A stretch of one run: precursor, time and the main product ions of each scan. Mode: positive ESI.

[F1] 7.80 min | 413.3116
{"peaks": [[81.0700, 17], [86.0980, 24], [104.1055, 78], [118.9200, 88], [136.9334, 37], [162.9468, 230], [180.9565, 60], [184.0732, 52], [189.0173, 53], [222.0196, 84], [264.2692, 214], [281.1861, 48], [301.1381, 33], [319.1949, 23], [320.1886, 34], [321.2108, 34], [338.2055, 35], [404.3045, 314], [404.8047, 94], [413.3121, 1000]]}

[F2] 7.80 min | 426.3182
{"peaks": [[71.0949, 5], [79.0565, 5], [86.0974, 23], [93.0712, 20], [104.1058, 7], [118.9212, 20], [125.0024, 7], [136.9297, 21], [162.9455, 138], [180.9574, 36], [222.0199, 23], [235.1365, 8], [240.0318, 23], [258.0418, 6], [264.2680, 122], [264.2917, 7], [265.2708, 15], [294.1980, 8], [319.1960, 6], [396.7826, 17], [404.3202, 19], [417.3129, 138], [417.8100, 15], [417.8199, 9], [426.3183, 1000]]}

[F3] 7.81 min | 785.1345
{"peaks": [[184.0724, 1000], [185.0760, 32], [605.6002, 53], [726.5143, 29], [767.6454, 29], [767.6727, 35]]}

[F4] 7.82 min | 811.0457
{"peaks": [[146.9812, 34], [184.0725, 914], [185.0750, 53], [587.5923, 40], [626.5842, 489], [627.5314, 26], [627.5875, 637], [628.5284, 31], [628.5543, 30], [628.5884, 332], [629.5963, 21], [750.5803, 320], [751.5799, 1000], [752.5212, 80], [752.5820, 565], [787.6663, 56], [792.6689, 50], [793.6671, 50], [808.0287, 27], [809.0630, 31]]}

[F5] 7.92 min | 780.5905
{"peaks": [[146.9810, 6], [184.0726, 12], [203.1790, 9], [269.2260, 8], [322.3455, 12], [335.3303, 6], [361.2730, 236], [420.3229, 165], [484.2812, 12], [494.3597, 6], [575.5011, 10], [597.4840, 41], [639.5687, 46], [721.4760, 48], [737.5346, 7], [762.5792, 11], [778.0680, 6], [780.5829, 1000]]}

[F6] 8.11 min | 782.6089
{"peaks": [[146.9830, 42], [184.0724, 1000], [264.2679, 84], [265.2699, 88], [266.2745, 39], [337.2704, 35], [363.2887, 307], [420.3227, 167], [577.5157, 56], [599.4987, 187], [602.6114, 68], [620.6223, 45], [641.5888, 83], [723.4900, 293], [780.0440, 38]]}

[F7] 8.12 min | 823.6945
{"peaks": [[640.5988, 524], [764.5914, 1000], [821.0106, 35]]}

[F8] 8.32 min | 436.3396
{"peaks": [[71.0885, 65], [149.0229, 1000], [167.0376, 33], [279.1552, 194], [391.2827, 404], [406.3022, 208], [419.2392, 396], [436.3383, 892]]}

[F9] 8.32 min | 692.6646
{"peaks": [[59.0619, 107], [280.2661, 39], [291.2663, 20], [301.1399, 56], [302.1438, 107], [308.2950, 51], [309.2764, 113], [413.2669, 183], [414.2678, 63], [414.2856, 133], [674.6505, 152], [690.4193, 23], [692.6599, 1000]]}

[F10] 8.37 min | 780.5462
{"peaks": [[146.9829, 10], [184.0716, 24], [262.2513, 7], [575.5063, 44], [597.4854, 108], [656.6229, 17], [721.4806, 151], [737.5446, 12], [745.6304, 11], [778.0407, 11], [780.5518, 1000]]}

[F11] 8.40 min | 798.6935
{"peaks": [[124.9972, 9], [184.0734, 321], [185.0766, 48], [264.2702, 18], [337.2750, 60], [350.3843, 10], [448.3625, 18], [497.3841, 17], [553.4492, 18], [593.5835, 27], [615.5712, 9], [739.4531, 35], [739.4895, 35], [739.5579, 168], [739.6260, 35], [758.5661, 21], [759.5784, 28], [780.6276, 26], [780.6868, 26], [798.6891, 1000]]}

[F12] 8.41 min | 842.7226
{"peaks": [[184.0728, 226], [185.0758, 19], [392.3867, 6], [614.6213, 18], [632.6314, 12], [633.6335, 9], [654.6154, 186], [659.6437, 5], [778.6075, 171], [783.6262, 10], [784.5763, 7], [813.1237, 9], [824.6968, 21], [833.6553, 5], [837.6807, 98], [840.0060, 14], [842.7115, 1000]]}

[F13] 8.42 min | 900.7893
{"peaks": [[86.0975, 49], [184.0720, 18], [198.0878, 34], [695.6297, 8], [717.6078, 23], [829.7135, 47], [841.6047, 128], [900.7861, 1000]]}

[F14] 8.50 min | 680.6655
{"peaks": [[59.0629, 177], [236.2394, 10], [245.2281, 15], [263.2352, 17], [379.2831, 33], [381.2981, 66], [383.3139, 258], [407.3138, 57], [435.3477, 58], [463.3754, 77], [491.4098, 18], [493.4189, 11], [495.2646, 93], [519.4382, 94], [547.4662, 34], [551.3304, 111], [568.3019, 17], [575.4999, 109], [603.5284, 47], [604.5959, 22], [607.3909, 154], [622.6151, 16], [662.5312, 13], [662.6425, 19], [663.4517, 471], [663.5578, 17], [670.6099, 228], [680.6630, 1000]]}

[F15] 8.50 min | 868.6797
{"peaks": [[184.0726, 86], [654.6134, 21], [685.5795, 5], [761.4942, 17], [773.5197, 5], [778.6079, 17], [783.5692, 5], [791.5556, 8], [808.5832, 27], [808.6876, 5], [809.5977, 47], [810.6132, 55], [810.6614, 8], [837.6744, 125], [838.6698, 46], [838.6988, 15], [839.1417, 14], [839.6801, 13], [841.6024, 36], [841.6281, 6], [851.1816, 8], [851.5933, 8], [853.6436, 6], [868.6740, 1000]]}

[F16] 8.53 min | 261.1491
{"peaks": [[56.9664, 25], [71.9515, 21], [81.0727, 52], [98.9757, 1000], [99.9789, 220], [116.9841, 63], [123.1175, 37], [140.0012, 354], [141.0040, 331], [141.0377, 47], [149.1316, 36], [158.9951, 231], [159.0345, 375], [159.9987, 105], [160.0360, 381], [173.1345, 22], [177.0414, 99], [187.1104, 45], [200.0228, 24], [201.0240, 106], [201.0609, 221], [205.1995, 24], [220.0954, 49], [226.1794, 25]]}

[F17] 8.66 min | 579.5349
{"peaks": [[57.0715, 8], [71.0874, 6], [97.1009, 9], [253.2549, 19], [301.1396, 201], [519.5086, 6], [579.5329, 1000]]}

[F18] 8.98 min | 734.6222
{"peaks": [[183.1734, 19], [184.0725, 28], [257.2096, 10], [261.2210, 33], [264.2677, 11], [317.2488, 11], [435.3465, 39], [437.3615, 74], [439.3778, 281], [463.3780, 13], [489.3932, 39], [517.4244, 456], [519.4413, 19], [545.4550, 24], [547.4717, 17], [573.4868, 19], [601.5174, 37], [699.5921, 28], [717.6019, 76], [734.6283, 1000]]}

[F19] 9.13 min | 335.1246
{"peaks": [[149.0235, 122], [335.1258, 1000]]}

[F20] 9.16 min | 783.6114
{"peaks": [[146.9803, 16], [184.0724, 292], [185.0771, 50], [578.5187, 31], [599.4973, 30], [600.5015, 56], [682.6396, 11], [724.4919, 46], [783.6120, 1000]]}

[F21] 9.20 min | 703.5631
{"peaks": [[184.0725, 46], [247.1282, 23], [317.2092, 18], [319.2247, 8], [335.2167, 51], [344.2578, 5], [563.4438, 10], [585.4639, 7], [587.4807, 7], [599.4415, 8], [603.4664, 10], [614.4641, 23], [615.4726, 119], [632.4750, 32], [680.6183, 145], [685.5499, 73], [686.5586, 19], [701.2991, 9], [703.5637, 1000]]}

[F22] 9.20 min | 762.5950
{"peaks": [[184.0725, 156], [343.2564, 21], [439.3781, 60], [465.3953, 26], [519.4393, 109], [680.6182, 971], [702.5975, 44], [762.6024, 1000]]}

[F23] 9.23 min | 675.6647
{"peaks": [[360.3513, 274], [640.6261, 1000], [641.0897, 130], [658.6374, 31], [675.6635, 65]]}

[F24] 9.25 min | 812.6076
{"peaks": [[184.0726, 246], [185.0761, 14], [257.2095, 7], [259.2047, 8], [261.2197, 7], [337.2730, 8], [491.4069, 22], [515.4091, 38], [517.4240, 78], [519.4396, 73], [541.4229, 5], [569.4532, 6], [595.4693, 72], [597.4874, 16], [599.5004, 10], [601.5183, 23], [623.5021, 8], [741.5962, 19], [777.6377, 6], [795.6492, 49], [812.6148, 1000]]}

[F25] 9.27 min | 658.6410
{"peaks": [[360.3500, 180], [640.6263, 1000], [658.6457, 903]]}

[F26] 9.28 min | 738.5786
{"peaks": [[80.9487, 36], [263.2397, 7], [264.2420, 6], [437.3546, 9], [438.3573, 9], [439.3732, 66], [440.3807, 103], [441.3831, 117], [463.3768, 16], [464.3828, 35], [465.3809, 52], [491.4101, 8], [492.4122, 19], [493.4150, 36], [519.4409, 26], [520.4427, 92], [521.4445, 189], [548.4722, 9], [550.4913, 8], [576.5018, 13], [577.5057, 64], [579.4369, 6], [637.6676, 23], [680.6194, 299], [682.6235, 69], [703.6008, 7], [720.5856, 7], [721.6259, 9], [736.2078, 11], [736.2404, 18], [736.3035, 9], [738.5769, 1000]]}

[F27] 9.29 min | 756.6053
{"peaks": [[184.0714, 27], [337.2399, 182], [355.2507, 65], [397.2917, 22], [415.3054, 8], [416.3104, 15], [636.5300, 14], [696.5831, 380], [714.5923, 10], [754.1816, 12], [756.6034, 1000]]}

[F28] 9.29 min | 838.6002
{"peaks": [[184.0724, 55], [419.2445, 113], [498.3103, 21], [541.4230, 35], [543.4406, 92], [595.4705, 24], [597.4833, 30], [599.4996, 36], [655.6135, 150], [680.6196, 32], [721.4842, 27], [761.4991, 101], [773.5369, 113], [778.5853, 1000], [779.5411, 36], [779.6109, 225], [780.5511, 79], [791.5491, 48], [821.6668, 40], [838.6116, 383]]}

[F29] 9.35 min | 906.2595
{"peaks": [[147.0648, 6], [184.0727, 73], [207.0307, 8], [221.0839, 38], [266.9985, 6], [281.0502, 38], [295.1014, 12], [299.0606, 9], [341.0181, 38], [355.0694, 138], [359.0291, 13], [369.1249, 6], [400.9839, 7], [415.0369, 12], [429.0879, 197], [489.0543, 6], [503.1078, 18], [577.1240, 7], [651.1414, 10], [846.6229, 10], [889.2314, 11], [906.2580, 1000]]}

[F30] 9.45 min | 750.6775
{"peaks": [[88.1125, 883], [191.1034, 49], [439.3768, 89], [451.3756, 155], [453.3917, 427], [461.3657, 160], [463.3738, 115], [465.3883, 46], [467.4092, 46], [477.3878, 352], [479.4089, 218], [481.4229, 47], [491.4088, 63], [493.4216, 206], [495.4414, 166], [505.4335, 64], [507.4316, 110], [507.4509, 112], [517.4224, 159], [519.4299, 81], [521.4547, 81], [522.5311, 73], [533.4573, 319], [535.4785, 107], [540.5226, 50], [546.4349, 50], [549.4825, 100], [550.5474, 163], [561.4841, 143], [563.4962, 68], [589.5136, 134], [625.9747, 53], [715.5605, 57], [717.6029, 1000], [732.7245, 299], [748.2241, 39]]}

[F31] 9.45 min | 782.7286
{"peaks": [[88.1129, 205], [146.9796, 32], [184.0726, 1000], [264.2681, 171], [502.4943, 136], [577.5176, 47], [599.4963, 177], [723.4932, 213], [780.0441, 45], [782.7328, 917]]}

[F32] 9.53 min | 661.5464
{"peaks": [[293.2065, 56], [579.8417, 13], [643.6734, 9], [661.5516, 1000]]}

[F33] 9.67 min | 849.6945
{"peaks": [[183.1745, 11], [245.2263, 6], [257.2119, 5], [263.2369, 10], [285.2181, 9], [337.2722, 9], [517.4280, 16], [519.4394, 145], [521.4548, 17], [545.4524, 9], [547.4688, 22], [549.4833, 10], [569.4515, 9], [571.4684, 14], [573.4891, 8], [599.5006, 122], [621.4984, 7], [622.4829, 6], [751.6414, 7], [790.6076, 8], [831.6899, 12], [846.9535, 8], [849.6879, 1000]]}

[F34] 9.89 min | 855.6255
{"peaks": [[184.0726, 107], [185.0789, 21], [510.4617, 31], [535.4781, 21], [541.4155, 21], [574.4866, 54], [575.5043, 18], [614.8946, 22], [796.6202, 43], [797.6606, 756], [835.6728, 122], [852.9589, 35], [855.6264, 1000]]}

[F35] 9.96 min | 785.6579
{"peaks": [[102.1261, 6], [184.0721, 267], [185.0763, 20], [495.4372, 6], [503.4031, 7], [507.4367, 6], [509.4491, 7], [521.4594, 14], [529.4216, 6], [543.4344, 7], [563.5095, 8], [597.4922, 8], [684.6008, 8], [726.5059, 10], [767.6437, 7], [767.7693, 10], [783.0916, 6], [783.1418, 8], [785.6584, 1000]]}

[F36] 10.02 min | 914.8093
{"peaks": [[88.1125, 39], [245.2273, 24], [261.2226, 15], [262.2534, 19], [263.2372, 66], [264.2681, 19], [319.2642, 22], [335.2589, 14], [337.2753, 55], [339.2921, 19], [525.4691, 28], [541.4674, 15], [543.4796, 16], [573.4864, 22], [575.5042, 15], [577.5128, 34], [597.4875, 200], [599.5038, 650], [601.5173, 250], [603.5359, 623], [605.5493, 22], [610.5926, 42], [612.6050, 24], [613.4852, 19], [615.4971, 59], [625.5218, 14], [634.4894, 15], [861.7364, 42], [879.7410, 119], [896.8254, 37], [897.7561, 110], [911.7974, 34], [914.8018, 1000]]}

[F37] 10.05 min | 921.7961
{"peaks": [[201.1627, 27], [203.1789, 32], [269.2253, 38], [287.2356, 34], [293.2245, 31], [311.2358, 65], [312.2386, 29], [313.2723, 43], [337.2739, 74], [338.2777, 35], [339.2884, 62], [340.2931, 37], [573.4856, 86], [574.4886, 180], [575.5022, 403], [576.5053, 1000], [598.4898, 49], [599.5018, 261], [600.5052, 515], [601.5170, 140], [602.5216, 262], [621.4872, 77], [622.4885, 185], [623.5015, 155], [624.5054, 432], [625.5193, 65], [626.5197, 165], [647.5019, 113], [648.5059, 289], [649.5129, 27], [650.5212, 79], [886.7333, 54], [904.7435, 617], [918.8035, 33]]}

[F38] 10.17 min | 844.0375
{"peaks": [[184.0723, 427], [236.2341, 126], [237.2384, 94], [263.2341, 33], [263.2490, 232], [264.2609, 100], [265.2553, 100], [337.2714, 38], [344.2665, 114], [523.4702, 437], [547.4720, 1000], [549.4819, 574], [563.4949, 97], [571.4847, 146], [573.4787, 489], [575.4981, 196], [577.4974, 196], [586.5839, 74], [599.4954, 586], [599.5122, 225], [601.5237, 301], [825.7305, 176], [827.7082, 352], [827.7228, 117]]}

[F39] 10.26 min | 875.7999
{"peaks": [[261.2212, 30], [262.2235, 45], [263.2325, 46], [313.2729, 31], [314.2766, 32], [340.2903, 33], [573.4877, 35], [574.4896, 156], [575.4958, 382], [576.5048, 589], [577.5095, 1000], [578.5150, 964], [579.5240, 399], [580.5273, 248], [599.5056, 55], [600.5062, 338], [601.5098, 859], [602.5148, 745], [603.5268, 134], [604.5287, 124], [840.7418, 92], [857.7444, 43], [858.7540, 717], [866.7216, 153]]}

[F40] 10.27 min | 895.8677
{"peaks": [[262.2533, 228], [263.2573, 599], [265.2682, 244], [288.2347, 239], [551.5017, 732], [575.5000, 639], [590.5220, 455], [591.5251, 439], [595.4877, 274], [597.4875, 677], [599.5088, 436], [600.5066, 367], [610.8698, 185], [612.6116, 278], [613.6006, 418], [614.6274, 372], [615.6240, 488], [623.5012, 444], [624.5056, 281], [625.5182, 187], [837.6936, 325], [879.7400, 445], [892.7911, 672], [893.7050, 224], [893.7593, 1000]]}

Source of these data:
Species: Homo sapiens
Preparation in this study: Serum lipid extraction.
Clinical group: benign multiple sclerosis
Material: serum
Method: LC-QTOF positive mode
Study: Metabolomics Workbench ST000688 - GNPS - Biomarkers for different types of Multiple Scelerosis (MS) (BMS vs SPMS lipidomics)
